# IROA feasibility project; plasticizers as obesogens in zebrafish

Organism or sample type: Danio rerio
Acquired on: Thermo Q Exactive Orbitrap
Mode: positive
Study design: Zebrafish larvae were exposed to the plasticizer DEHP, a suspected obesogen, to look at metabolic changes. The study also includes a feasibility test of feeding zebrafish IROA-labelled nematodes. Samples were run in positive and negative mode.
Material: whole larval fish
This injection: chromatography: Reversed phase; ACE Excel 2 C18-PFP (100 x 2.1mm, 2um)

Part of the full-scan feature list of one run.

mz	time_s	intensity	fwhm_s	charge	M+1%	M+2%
334.054	444	2.7e5	2	1	13	-
111.541	444	1.6e5	3	-	-	-
190.036	444	1.2e5	2	2	15	-
108.536	444	1.0e5	2	-	-	-
199.041	444	8.8e4	2	-	-	-
340.062	444	7.8e4	2	-	-	-
113.035	444	5.8e4	3	-	-	-
435.158	444	5.2e4	2	-	-	-
317.068	444	5.0e4	2	-	-	-
327.141	444	4.8e4	2	-	-	-
137.515	444	7.0e4	2	-	-	-
132.809	444	2.1e5	69	-	-	-
302.194	444	1.2e5	2	1	17	-
222.148	445	4.4e4	2	-	-	-
198.120	445	5.1e4	12	2	30	-
280.104	446	6.0e4	2	-	-	-
90.550	447	5.9e4	3	-	-	-
314.179	447	5.7e4	2	-	-	-
113.096	447	4.8e4	3	-	-	-
319.136	447	4.6e4	2	-	-	-
73.532	448	5.6e4	15	-	-	-
90.521	448	8.9e4	5	-	-	-
119.001	448	6.7e4	14	-	-	-
83.037	448	6.6e4	6	-	-	-
218.984	448	5.6e4	14	-	-	-
186.019	448	5.5e4	14	-	-	-
337.150	448	5.4e4	2	-	-	-
82.022	449	1.3e5	16	-	-	-
223.107	449	3.4e5	2	1	10	-
89.507	449	1.8e5	9	-	-	-
152.947	450	4.8e4	14	-	-	-
299.146	450	4.6e4	2	-	-	-
97.991	450	1.2e5	57	-	-	-
90.548	450	9.0e4	7	-	-	-
83.517	450	5.0e4	7	-	-	-
136.112	451	4.8e4	3	-	-	-
123.049	451	6.6e4	1	-	-	-
102.061	451	4.8e4	7	-	-	-
130.509	451	4.8e4	14	-	-	-
197.078	451	4.4e4	2	-	-	-
156.042	451	2.7e5	14	-	-	-
91.524	451	1.1e5	11	-	-	-
83.536	452	9.1e4	6	-	-	-
94.521	452	4.4e4	14	-	-	-
83.037	452	7.0e4	3	-	-	-
70.514	452	5.1e4	8	-	-	-
102.006	452	5.0e4	9	-	-	-
349.183	452	1.5e5	2	1	13	-
327.200	452	1.3e5	2	1	13	-
90.503	452	8.3e4	3	-	-	-
159.065	452	6.5e4	2	-	-	-
83.517	452	5.3e4	7	-	-	-
239.125	452	5.0e4	2	-	-	-
125.059	452	4.5e4	4	-	-	-
171.065	453	9.7e4	2	-	-	-
228.133	453	1.7e5	2	-	-	-
109.022	453	8.8e4	14	-	-	-
220.116	453	8.4e4	2	1	16	-
132.102	453	7.3e4	2	-	-	-
89.507	454	1.8e5	2	-	-	-
313.162	454	5.2e4	2	-	-	-
116.107	454	5.7e4	3	-	-	-
90.549	454	8.1e4	7	-	-	-
196.037	454	1.4e5	2	2	18	-
207.545	454	9.6e4	2	-	-	-
187.032	454	9.3e4	2	-	-	-
316.065	454	8.0e4	2	-	-	-
102.061	454	5.2e4	7	-	-	-
89.507	455	1.6e5	1	-	-	-
224.091	455	9.4e4	2	1	11	-
73.065	455	1.1e5	10	-	-	-
117.091	455	9.5e4	9	-	-	-
187.126	455	6.4e4	408	1	8	-
230.150	455	5.7e4	2	-	-	-
243.182	455	4.9e4	3	2	33	-
131.106	456	1.2e5	9	-	-	-
215.125	456	7.6e4	4	-	-	-
194.175	456	1.5e5	10	-	-	-
166.144	456	9.2e4	8	-	-	-
208.039	456	8.6e4	14	-	-	-
146.151	456	6.5e4	2	3	21	-
123.554	456	6.1e4	8	-	-	-
204.122	456	5.7e4	2	-	-	-
111.522	456	4.8e4	14	-	-	-
169.086	456	2.1e5	2	1	10	-
209.078	456	8.3e4	2	-	-	-
96.526	457	4.8e4	13	-	-	-
171.065	457	5.3e4	2	-	-	-
313.162	458	1.5e5	1	-	-	-
91.542	458	6.3e4	2	-	-	-
123.080	458	4.8e4	4	-	-	-
193.100	459	2.1e5	2	-	-	-
229.091	459	8.8e4	2	-	-	-
144.081	459	6.7e4	2	-	-	-
84.057	459	6.6e4	2	-	-	-
117.066	459	6.4e4	2	-	-	-
164.561	459	1.4e5	2	-	-	-
144.048	459	1.2e5	2	-	-	-
168.121	459	1.2e5	2	-	-	-
252.078	459	8.2e4	1	-	-	-
118.065	459	4.7e4	2	-	-	-
134.093	459	3.9e5	2	-	-	-
300.086	459	3.9e5	2	-	-	-
119.071	459	3.4e5	2	-	-	-
246.073	459	3.4e5	2	-	-	-
117.057	459	2.6e5	2	-	-	-
168.571	459	2.6e5	2	-	-	-
163.095	459	2.5e5	2	-	-	-
89.507	459	2.5e5	4	-	-	-
197.102	459	2.5e5	2	-	-	-
148.057	459	2.3e5	2	-	-	-
146.060	459	1.7e5	2	-	-	-
146.091	459	1.6e5	2	-	-	-
469.206	459	8.9e4	3	-	-	-
676.312	459	8.1e4	1	-	-	-
243.054	459	8.1e4	2	-	-	-
153.106	459	3.3e5	2	-	-	-
153.054	459	2.8e5	2	2	17	-
147.100	459	2.3e5	2	-	-	-
181.097	459	2.1e5	2	-	-	-
292.067	459	2.0e5	2	-	-	-
260.098	459	1.9e5	2	-	-	-
124.084	459	1.8e5	2	-	-	-
75.030	459	1.8e5	2	-	-	-
224.111	459	1.2e5	2	-	-	-
152.098	459	1.2e5	1	-	-	-
154.087	459	1.2e5	1	-	-	-
216.465	459	5.7e4	2	-	-	-
140.107	459	5.0e4	2	-	-	-
420.224	459	3.3e5	2	1	28	-
430.259	459	3.2e5	2	-	-	-
84.064	459	3.0e5	3	-	-	-
200.104	459	2.2e5	2	-	-	-
422.237	459	1.8e5	2	-	-	-
412.207	459	1.7e5	1	-	-	-
130.065	459	1.6e5	2	-	-	-
453.242	459	1.5e5	2	-	-	-
461.188	459	1.1e5	1	-	-	-
211.117	459	1.0e5	2	-	-	-
160.076	459	5.5e4	2	-	-	-
163.115	459	5.3e4	2	-	-	-
220.116	460	3.5e5	2	-	-	-
232.130	460	2.4e5	2	-	-	-
159.091	460	2.2e5	2	-	-	-
395.410	460	1.7e5	28	-	-	-
99.014	460	1.5e5	1	-	-	-
235.106	460	1.3e5	2	-	-	-
248.123	460	1.3e5	2	-	-	-
445.222	460	1.2e5	2	-	-	-
138.091	460	1.0e5	2	-	-	-
113.036	460	9.4e4	3	-	-	-
358.205	460	5.4e4	2	-	-	-
185.121	460	4.5e4	2	-	-	-
74.060	460	1.6e5	44	-	-	-
75.030	460	8.5e4	1	-	-	-
129.979	460	8.0e4	29	-	-	-
168.093	460	6.7e4	2	-	-	-
130.966	460	3.5e5	169	-	-	-
111.541	460	2.8e5	4	-	-	-
108.536	460	1.8e5	3	-	-	-
143.040	460	9.5e4	41	-	-	-
79.520	460	8.9e4	2	-	-	-
110.009	460	8.0e4	1	-	-	-
90.549	460	6.8e4	3	-	-	-
177.957	460	6.4e4	50	-	-	-
156.561	460	5.2e4	1	-	-	-
100.529	460	6.8e4	2	-	-	-
164.994	460	4.8e4	46	-	-	-
299.145	461	5.7e4	1	-	-	-
193.143	461	4.7e4	5	-	-	-
128.019	461	4.5e4	26	-	-	-
225.110	461	4.4e4	1	-	-	-
97.028	461	5.3e4	2	-	-	-
77.999	461	5.0e4	2	-	-	-
257.148	461	5.3e4	1	-	-	-
108.517	461	5.1e4	3	-	-	-
161.003	461	4.4e4	46	-	-	-
159.970	461	5.5e4	40	-	-	-
97.515	462	1.1e5	140	-	-	-
281.135	462	8.6e4	2	1	20	-
85.076	462	5.1e4	4	-	-	-
124.076	463	1.8e5	2	1	6	-
264.142	463	1.1e5	2	1	20	-
90.521	463	9.4e4	2	-	-	-
371.226	463	7.7e4	2	-	-	-
90.507	463	6.5e4	8	-	-	-
195.968	463	4.3e4	49	-	-	-
388.252	463	3.4e5	2	1	18	3
272.159	463	1.5e5	2	-	-	-
393.207	463	7.8e4	2	1	14	-
102.060	463	5.1e4	6	-	-	-
88.076	463	1.5e5	122	-	-	-
329.156	463	9.0e4	5	1	17	-
77.999	463	5.6e4	6	-	-	-
215.125	464	7.2e4	3	-	-	-
119.001	464	6.4e4	49	-	-	-
281.135	465	7.7e4	2	-	-	-
102.006	465	5.2e4	10	-	-	-
96.526	465	5.0e4	12	-	-	-
111.117	465	5.0e4	2	-	-	-
